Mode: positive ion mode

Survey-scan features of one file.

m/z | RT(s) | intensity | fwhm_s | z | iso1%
129.053 | 224 | 3.4e1 | 5 | - | -
182.964 | 225 | 2.6e1 | 9 | - | -
185.983 | 227 | 2.6e1 | 8 | - | -
186.985 | 229 | 3.2e1 | 11 | - | -
386.114 | 231 | 6.0e1 | 5 | - | -
176.969 | 231 | 3.5e1 | 4 | - | -
139.990 | 235 | 4.3e1 | 7 | - | -
140.991 | 236 | 8.0e1 | 9 | - | -
160.075 | 237 | 4.8e2 | 4 | - | -
534.993 | 237 | 3.6e2 | 3 | 1 | 21
399.116 | 237 | 3.4e2 | 4 | - | -
237.068 | 237 | 2.3e2 | 3 | - | -
182.964 | 243 | 3.5e1 | 19 | - | -
757.214 | 246 | 3.8e1 | 8 | - | -
182.959 | 246 | 2.7e1 | 6 | - | -
138.979 | 248 | 6.6e1 | 116 | - | -
140.952 | 249 | 6.8e1 | 89 | - | -
1343.361 | 250 | 4.1e1 | 6 | 1 | 70
114.967 | 250 | 3.0e1 | 16 | - | -
172.096 | 251 | 1.0e2 | 4 | - | -
187.980 | 252 | 2.7e1 | 7 | - | -
193.048 | 253 | 7.1e2 | 4 | - | -
325.054 | 253 | 1.9e2 | 5 | - | -
338.997 | 253 | 9.4e1 | 4 | - | -
709.046 | 253 | 8.6e1 | 3 | - | -
424.009 | 253 | 7.7e1 | 5 | - | -
178.991 | 254 | 2.8e1 | 47 | - | -
128.955 | 255 | 2.6e1 | 13 | - | -
595.162 | 256 | 4.4e3 | 3 | 1 | 33
697.089 | 256 | 1.8e2 | 3 | - | -
434.113 | 256 | 1.1e2 | 3 | - | -
145.048 | 256 | 3.6e1 | 4 | - | -
617.150 | 256 | 3.0e1 | 3 | - | -
236.180 | 257 | 4.3e2 | 4 | - | -
142.991 | 260 | 3.2e1 | 39 | - | -
147.942 | 260 | 3.0e1 | 12 | - | -
139.987 | 261 | 5.0e1 | 53 | - | -
111.018 | 262 | 5.8e1 | 4 | - | -
186.956 | 264 | 6.3e1 | 6 | - | -
187.923 | 273 | 2.8e1 | 23 | - | -
186.953 | 275 | 5.1e1 | 8 | - | -
579.165 | 277 | 8.1e3 | 4 | 1 | 24
433.108 | 277 | 1.9e3 | 4 | 1 | 26
530.055 | 277 | 3.8e2 | 4 | 1 | 23
676.115 | 277 | 3.3e2 | 4 | 1 | 39
681.094 | 277 | 1.8e2 | 6 | 1 | 33
632.078 | 277 | 1.6e2 | 4 | - | -
571.083 | 277 | 1.3e2 | 4 | - | -
717.139 | 277 | 1.1e2 | 3 | - | -
679.107 | 277 | 9.0e1 | 4 | - | -
129.052 | 277 | 2.9e1 | 4 | - | -
108.962 | 281 | 2.5e1 | 23 | - | -
111.018 | 282 | 6.1e1 | 10 | - | -
154.964 | 282 | 3.6e1 | 18 | - | -
112.016 | 282 | 2.5e1 | 9 | - | -
186.988 | 284 | 2.6e1 | 11 | - | -
186.959 | 285 | 5.4e1 | 6 | - | -
182.963 | 285 | 2.8e1 | 28 | - | -
100.958 | 285 | 2.6e1 | 8 | - | -
133.974 | 287 | 4.4e1 | 21 | - | -
130.064 | 287 | 2.6e1 | 4 | - | -
142.991 | 291 | 2.7e1 | 4 | - | -
182.959 | 292 | 3.2e1 | 13 | - | -
341.083 | 294 | 3.2e2 | 5 | - | -
1077.166 | 295 | 2.4e3 | 4 | 1 | 49
737.082 | 295 | 1.7e3 | 4 | 1 | 35
647.120 | 295 | 1.2e3 | 4 | 1 | 31
340.075 | 295 | 8.6e2 | 5 | - | -
1075.159 | 295 | 8.1e2 | 3 | 1 | 58
208.068 | 295 | 6.8e2 | 5 | 1 | 23
735.080 | 295 | 4.6e2 | 4 | 1 | 39
394.038 | 295 | 4.3e2 | 5 | - | -
323.072 | 295 | 3.2e2 | 5 | - | -
175.038 | 295 | 3.2e2 | 4 | 1 | 14
358.109 | 295 | 3.1e2 | 4 | - | -
353.014 | 295 | 3.0e2 | 5 | - | -
1074.161 | 295 | 2.9e2 | 5 | - | -
698.188 | 295 | 2.7e2 | 3 | 1 | 34
679.146 | 295 | 2.1e2 | 5 | - | -
396.034 | 295 | 2.1e2 | 4 | - | -
225.075 | 295 | 2.1e2 | 5 | - | -
681.161 | 295 | 1.6e2 | 4 | - | -
355.013 | 295 | 1.4e2 | 4 | - | -
527.102 | 295 | 1.2e2 | 5 | - | -
680.158 | 295 | 1.1e2 | 8 | - | -
766.098 | 295 | 8.4e1 | 4 | - | -
350.005 | 295 | 7.4e1 | 5 | - | -
412.003 | 295 | 5.6e1 | 7 | - | -
705.131 | 295 | 5.0e1 | 7 | - | -
663.115 | 295 | 4.9e1 | 3 | - | -
769.057 | 295 | 4.7e1 | 10 | - | -
723.064 | 295 | 4.4e1 | 6 | - | -
187.982 | 295 | 4.2e1 | 10 | - | -
808.048 | 295 | 4.2e1 | 6 | - | -
169.974 | 295 | 4.1e1 | 9 | - | -
229.972 | 295 | 3.5e1 | 10 | - | -
486.973 | 295 | 3.0e1 | 4 | - | -
231.973 | 296 | 2.6e2 | 10 | - | -
438.028 | 296 | 1.9e2 | 8 | 1 | 25
325.055 | 296 | 1.3e2 | 7 | - | -
233.972 | 296 | 9.6e1 | 8 | - | -
185.977 | 296 | 3.0e1 | 7 | - | -
399.001 | 299 | 3.1e2 | 6 | - | -
431.026 | 299 | 7.5e1 | 6 | - | -
207.059 | 300 | 1.8e3 | 4 | - | -
397.002 | 300 | 8.6e2 | 4 | - | -
358.108 | 300 | 6.1e2 | 4 | - | -
531.024 | 300 | 3.2e2 | 5 | 1 | 20
435.020 | 300 | 3.0e2 | 4 | - | -
395.005 | 300 | 2.1e2 | 4 | - | -
730.079 | 300 | 2.1e2 | 3 | - | -
436.014 | 300 | 2.1e2 | 3 | - | -
339.068 | 300 | 2.0e2 | 8 | - | -
734.074 | 300 | 2.0e2 | 9 | - | -
400.997 | 300 | 6.5e1 | 5 | - | -
733.081 | 300 | 4.1e1 | 7 | - | -
360.115 | 300 | 3.0e1 | 6 | - | -
178.035 | 302 | 2.1e2 | 4 | - | -
114.037 | 302 | 1.4e2 | 4 | - | -
186.955 | 306 | 5.2e1 | 12 | - | -
139.989 | 307 | 4.3e1 | 7 | - | -
128.952 | 307 | 3.2e1 | 48 | - | -
114.968 | 309 | 3.6e1 | 13 | - | -
139.987 | 310 | 4.9e1 | 24 | - | -
142.989 | 314 | 2.9e1 | 8 | - | -
140.989 | 316 | 7.9e1 | 29 | - | -
154.967 | 319 | 4.5e1 | 57 | - | -
130.969 | 320 | 3.2e1 | 7 | - | -
158.961 | 322 | 1.3e2 | 82 | - | -
186.958 | 325 | 5.8e1 | 9 | - | -
465.092 | 326 | 5.5e2 | 4 | - | -
140.993 | 326 | 7.0e1 | 20 | - | -
467.094 | 326 | 4.0e1 | 4 | - | -
112.016 | 326 | 3.5e1 | 17 | - | -
575.168 | 327 | 1.0e2 | 4 | - | -
185.984 | 327 | 2.6e1 | 14 | - | -
111.018 | 330 | 9.2e1 | 9 | - | -
178.989 | 333 | 2.8e1 | 36 | - | -
128.952 | 334 | 3.7e1 | 14 | - | -
114.968 | 336 | 3.6e1 | 19 | - | -
184.985 | 338 | 8.4e1 | 18 | - | -
130.966 | 341 | 3.8e1 | 93 | - | -
182.963 | 342 | 3.2e1 | 36 | - | -
140.951 | 343 | 6.0e1 | 47 | - | -
603.276 | 344 | 5.9e1 | 6 | - | -
202.126 | 344 | 4.9e1 | 3 | - | -
777.336 | 345 | 3.8e1 | 7 | - | -
138.979 | 347 | 8.1e1 | 100 | - | -
100.957 | 347 | 2.9e1 | 39 | - | -
457.204 | 347 | 2.8e1 | 4 | - | -
111.018 | 348 | 8.9e1 | 4 | - | -
114.973 | 349 | 3.0e1 | 9 | - | -
140.950 | 352 | 5.6e1 | 5 | - | -
128.950 | 354 | 3.4e1 | 9 | - | -
114.967 | 357 | 3.6e1 | 8 | - | -
187.925 | 357 | 3.0e1 | 38 | - | -
182.963 | 357 | 2.6e1 | 9 | - | -
218.102 | 363 | 6.6e1 | 4 | - | -
550.028 | 363 | 5.6e1 | 5 | - | -
414.159 | 363 | 3.6e1 | 4 | - | -
236.112 | 364 | 1.4e2 | 4 | - | -
252.106 | 364 | 4.8e1 | 5 | - | -
337.104 | 364 | 3.2e1 | 5 | - | -
137.964 | 367 | 6.1e1 | 104 | - | -
543.207 | 370 | 3.9e1 | 8 | - | -
186.985 | 370 | 3.7e1 | 16 | - | -
100.959 | 370 | 2.9e1 | 9 | - | -
185.920 | 371 | 2.5e1 | 7 | - | -
145.954 | 372 | 8.4e1 | 127 | - | -
112.957 | 372 | 2.9e1 | 55 | - | -
184.985 | 380 | 8.3e1 | 110 | - | -
114.969 | 381 | 3.7e1 | 10 | - | -
187.925 | 381 | 2.7e1 | 12 | - | -
297.083 | 382 | 2.8e1 | 13 | - | -
543.200 | 383 | 6.2e1 | 8 | - | -
399.036 | 384 | 3.5e1 | 4 | - | -
186.965 | 385 | 9.4e1 | 6 | - | -
111.018 | 387 | 1.2e2 | 6 | - | -
140.992 | 388 | 8.3e1 | 31 | - | -
139.987 | 388 | 5.3e1 | 103 | - | -
114.965 | 391 | 2.8e1 | 32 | - | -
182.961 | 393 | 3.4e1 | 47 | - | -
108.963 | 393 | 2.8e1 | 18 | - | -
178.990 | 395 | 2.9e1 | 38 | - | -
185.925 | 397 | 2.9e1 | 28 | - | -
158.961 | 398 | 1.6e2 | 258 | - | -
140.993 | 403 | 5.9e1 | 16 | - | -
100.958 | 406 | 3.2e1 | 61 | - | -
186.956 | 409 | 6.2e1 | 11 | - | -
128.953 | 410 | 3.5e1 | 87 | - | -
114.967 | 413 | 3.4e1 | 13 | - | -
155.001 | 415 | 3.1e1 | 14 | - | -
145.956 | 416 | 7.9e1 | 7 | - | -
142.989 | 417 | 2.8e1 | 23 | - | -
108.961 | 417 | 2.6e1 | 113 | - | -
117.960 | 418 | 1.2e2 | 339 | 1 | 10
130.967 | 418 | 3.7e1 | 33 | - | -
111.018 | 422 | 1.2e2 | 7 | - | -
112.015 | 422 | 5.0e1 | 5 | - | -
135.971 | 422 | 2.8e1 | 20 | - | -
